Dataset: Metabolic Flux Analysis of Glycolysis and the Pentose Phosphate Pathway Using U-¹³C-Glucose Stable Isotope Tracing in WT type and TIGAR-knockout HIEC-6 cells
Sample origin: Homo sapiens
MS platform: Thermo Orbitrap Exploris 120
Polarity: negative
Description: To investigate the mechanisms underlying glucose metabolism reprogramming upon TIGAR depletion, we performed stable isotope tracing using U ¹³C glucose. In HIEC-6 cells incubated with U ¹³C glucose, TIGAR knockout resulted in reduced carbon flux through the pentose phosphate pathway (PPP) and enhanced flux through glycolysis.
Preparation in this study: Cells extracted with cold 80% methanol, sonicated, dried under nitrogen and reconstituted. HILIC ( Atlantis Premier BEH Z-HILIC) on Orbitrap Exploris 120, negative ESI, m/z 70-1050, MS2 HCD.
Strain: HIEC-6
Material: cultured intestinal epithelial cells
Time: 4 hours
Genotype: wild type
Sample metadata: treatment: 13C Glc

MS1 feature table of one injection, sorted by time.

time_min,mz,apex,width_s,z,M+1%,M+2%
3.74,670.837,1.5e5,6,-,-,-
3.75,85.004,5.4e5,1,-,-,-
3.76,116.929,1.6e6,2,-,-,-
3.76,83.025,1.8e5,4,-,-,-
3.77,148.007,7.4e5,2,1,5,-
3.77,117.929,3.2e5,1,-,-,-
3.77,114.949,2.5e5,2,-,-,-
3.77,70.984,3.0e5,3,-,-,-
3.77,86.007,2.7e5,3,-,-,-
3.77,108.902,2.3e5,6,-,-,-
3.77,212.023,2.3e5,2,1,8,-
3.77,154.947,1.8e5,4,-,-,-
3.78,158.939,1.6e6,1,1,3,2
3.78,98.949,5.3e5,5,-,-,-
3.78,236.953,2.1e5,7,-,-,-
3.78,116.972,5.4e5,1,-,-,-
3.78,163.840,4.4e5,2,-,-,-
3.78,159.939,2.7e5,7,1,12,-
3.80,135.895,3.2e5,2,-,-,-
3.80,112.922,3.1e5,14,-,-,-
3.80,236.971,1.5e6,3,-,-,-
3.80,100.946,1.8e5,9,-,-,-
3.80,118.918,1.8e5,7,-,-,-
3.81,163.840,5.9e5,2,-,-,-
3.81,118.970,2.3e5,5,-,-,-
3.82,136.892,1.5e6,2,-,-,-
3.82,165.837,6.6e5,2,-,-,-
3.82,135.895,6.0e5,1,-,-,-
3.82,132.900,2.6e5,2,-,-,-
3.83,98.949,4.4e5,1,-,-,-
3.83,162.842,2.8e5,5,-,-,-
3.83,187.885,2.5e5,3,-,-,-
3.83,167.834,2.1e5,3,-,-,-
3.84,163.840,1.0e6,2,-,-,-
3.85,92.928,4.4e5,2,-,-,-
3.85,94.925,3.3e5,6,-,-,-
3.85,116.972,7.3e5,2,1,3,32
3.85,167.834,3.5e5,1,-,-,-
3.85,92.928,4.4e5,6,-,-,-
3.85,162.842,3.1e5,1,-,-,-
3.85,195.906,3.0e5,7,-,-,-
3.85,187.885,2.8e5,2,-,-,-
3.85,164.840,2.7e5,7,-,-,-
3.85,189.882,2.1e5,5,-,-,-
3.86,137.892,3.2e5,3,-,-,-
3.87,173.093,1.6e5,2,-,-,-
3.88,295.050,1.5e6,2,1,8,33
3.88,311.024,7.5e5,2,1,7,40
3.88,255.233,6.2e5,27,-,-,-
3.88,168.836,4.2e5,3,-,-,-
3.88,338.043,3.6e5,1,-,-,-
3.88,322.069,1.3e6,2,1,8,-
3.88,132.900,7.1e5,7,-,-,-
3.88,172.830,3.5e5,2,-,-,-
3.88,169.831,2.0e5,1,-,-,-
3.89,272.054,1.2e6,3,-,-,-
3.89,130.087,4.2e5,10,-,-,-
3.89,82.954,4.0e5,2,-,-,-
3.89,364.964,3.0e5,5,-,-,-
3.89,451.009,1.8e5,2,-,-,-
3.89,571.105,1.7e5,1,-,-,-
3.89,343.035,1.7e5,1,-,-,-
3.89,114.949,5.6e5,7,-,-,-
3.89,595.149,3.0e5,3,-,-,-
3.89,365.977,1.5e5,2,-,-,-
3.89,371.952,1.5e5,1,-,-,-
3.89,368.963,1.3e6,4,-,-,-
3.89,132.030,2.7e5,2,-,-,-
3.89,102.020,2.1e5,2,-,-,-
3.89,217.960,1.6e5,9,-,-,-
3.90,341.969,3.0e5,2,-,-,-
3.90,283.264,2.9e5,27,-,-,-
3.90,579.175,2.0e5,2,-,-,-
3.90,336.072,1.9e5,3,-,-,-
3.90,1027.299,1.5e5,1,-,-,-
3.90,499.168,1.4e6,4,-,-,-
3.90,773.227,1.2e6,4,1,33,17
3.90,327.131,9.7e5,3,-,-,-
3.90,789.200,5.3e5,4,-,-,-
3.90,1011.324,3.5e5,3,-,-,-
3.90,235.979,2.7e5,20,-,-,-
3.90,136.893,2.7e5,2,-,-,-
3.90,85.468,2.5e5,3,-,-,-
3.90,485.203,2.3e5,4,-,-,-
3.90,371.979,2.2e5,3,-,-,-
3.90,138.890,2.1e5,7,-,-,-
3.90,607.021,2.0e5,3,-,-,-
3.90,160.937,1.7e5,5,-,-,-
3.91,242.043,1.5e6,3,-,-,-
3.91,79.956,1.1e6,3,-,-,-
3.91,331.983,1.0e6,4,-,-,-
3.91,335.022,5.7e5,2,-,-,-
3.91,237.338,3.1e5,3,-,-,-
3.91,775.201,3.1e5,2,-,-,-
3.91,531.110,2.8e5,4,-,-,-
3.91,632.033,2.4e5,1,-,-,-
3.91,372.955,2.2e5,2,-,-,-
3.91,791.198,2.0e5,3,-,-,-
3.91,494.193,2.0e5,2,-,-,-
3.91,136.007,1.7e5,2,-,-,-
3.91,201.071,1.5e6,3,1,20,-
3.91,335.069,1.0e6,5,-,-,-
3.91,79.957,1.0e6,3,-,-,-
3.91,353.032,8.5e5,3,-,-,-
3.91,191.984,7.7e5,20,-,-,-
3.91,354.030,7.6e5,5,-,-,-
3.91,532.108,6.7e5,3,-,-,-
3.91,108.029,6.2e5,5,-,-,-
3.91,499.178,4.4e5,3,-,-,-
3.91,355.028,4.0e5,4,-,-,-
3.91,411.155,4.0e5,2,-,-,-
3.91,384.971,3.2e5,18,-,-,-
3.91,330.989,3.1e5,4,-,-,-
3.91,281.249,2.8e5,6,-,-,-
3.91,236.844,2.6e5,3,-,-,-
3.91,155.046,2.0e5,4,-,-,-
3.91,237.340,1.9e5,2,-,-,-
3.91,240.084,1.8e5,3,-,-,-
3.91,751.243,1.7e5,2,-,-,-
3.92,569.087,1.5e6,3,-,-,-
3.92,216.854,8.4e5,6,-,-,-
3.92,757.253,5.3e5,4,1,41,-
3.92,85.579,4.3e5,3,-,-,-
3.92,120.032,2.4e5,7,-,-,-
3.92,302.941,1.8e5,4,-,-,-
3.92,74.025,1.8e5,3,-,-,-
3.92,89.024,6.9e5,11,-,-,-
3.92,272.982,4.0e5,3,-,-,-
3.92,735.272,2.8e5,3,-,-,-
3.92,452.007,1.9e5,6,-,-,-
3.92,790.204,1.7e5,3,-,-,-
3.92,239.060,1.6e5,16,-,-,-
3.93,173.057,1.2e6,3,-,-,-
3.93,338.021,4.5e5,1,-,-,-
3.93,99.926,3.5e5,8,-,-,-
3.93,127.051,2.4e5,1,-,-,-
3.93,156.945,2.3e5,6,-,-,-
3.93,253.144,2.2e5,4,-,-,-
3.93,369.963,1.8e5,4,-,-,-
3.93,641.090,1.8e5,7,-,-,-
3.93,175.962,1.7e5,13,-,-,-
3.93,128.035,1.8e6,4,-,-,-
3.93,447.176,7.1e5,2,-,-,-
3.93,165.051,4.9e5,2,-,-,-
3.93,92.034,3.9e5,9,-,-,-
3.93,1033.307,3.3e5,3,-,-,-
3.93,500.171,2.2e5,4,-,-,-
3.93,105.019,1.9e5,2,-,-,-
3.93,253.217,1.5e5,4,-,-,-
3.94,209.077,1.2e6,2,-,-,-
3.94,370.959,4.8e5,4,-,-,-
3.94,190.859,4.7e5,3,-,-,-
3.94,392.982,4.2e5,2,-,-,-
3.94,209.155,3.3e5,8,-,-,-
3.94,567.086,3.2e5,4,-,-,-
3.94,366.960,2.9e5,2,-,-,-
3.94,217.854,2.2e5,6,-,-,-
3.94,650.044,2.1e5,3,-,-,-
3.94,143.916,1.9e5,2,-,-,-
3.94,579.208,1.8e5,2,-,-,-
3.94,201.026,6.7e5,15,-,-,-
3.94,168.989,4.2e5,9,-,-,-
3.94,190.986,3.2e5,15,-,-,-
3.94,238.969,2.8e5,24,-,-,-
3.94,164.839,1.6e5,2,-,-,-
3.94,144.866,6.4e5,3,-,-,-
3.94,146.863,4.0e5,2,-,-,-
3.94,300.944,3.1e5,4,-,-,-
3.94,309.002,2.8e5,2,-,-,-
3.94,620.234,2.7e5,2,-,-,-
3.94,313.021,2.1e5,3,-,-,-
3.94,377.009,1.5e5,2,-,-,-
3.95,322.069,1.3e6,2,1,9,-
3.95,192.856,2.8e5,3,-,-,-
3.95,436.033,2.1e5,5,-,-,-
3.95,295.050,1.6e6,2,1,8,34
3.95,217.003,6.5e5,5,-,-,-
3.95,172.830,3.9e5,3,1,10,43
3.95,169.831,3.3e5,2,-,-,-
3.95,338.043,1.8e5,2,-,-,-
3.96,170.833,8.8e5,3,-,-,-
3.96,132.900,8.0e5,2,-,-,-
3.96,168.836,5.7e5,3,-,-,-
3.96,162.842,3.3e5,2,-,-,-
3.96,238.913,2.2e5,2,-,-,-
3.96,135.895,1.6e6,2,-,-,-
3.96,137.892,5.5e5,6,-,-,-
3.96,92.928,3.6e5,1,-,-,-
3.96,114.934,2.7e5,12,-,-,-
3.97,187.885,2.7e5,2,-,-,-
3.97,189.882,2.2e5,1,-,-,-
3.98,117.929,1.0e6,3,-,-,-
3.98,92.928,5.3e5,1,-,-,-
3.98,94.925,3.1e5,2,-,-,-
3.98,255.065,2.8e5,2,-,-,-
3.98,142.925,2.2e5,2,-,-,-
3.98,176.895,1.9e5,2,-,-,-
3.98,83.025,1.8e5,4,-,-,-
3.98,154.947,1.8e5,1,-,-,-
3.98,134.047,1.6e5,3,-,-,-
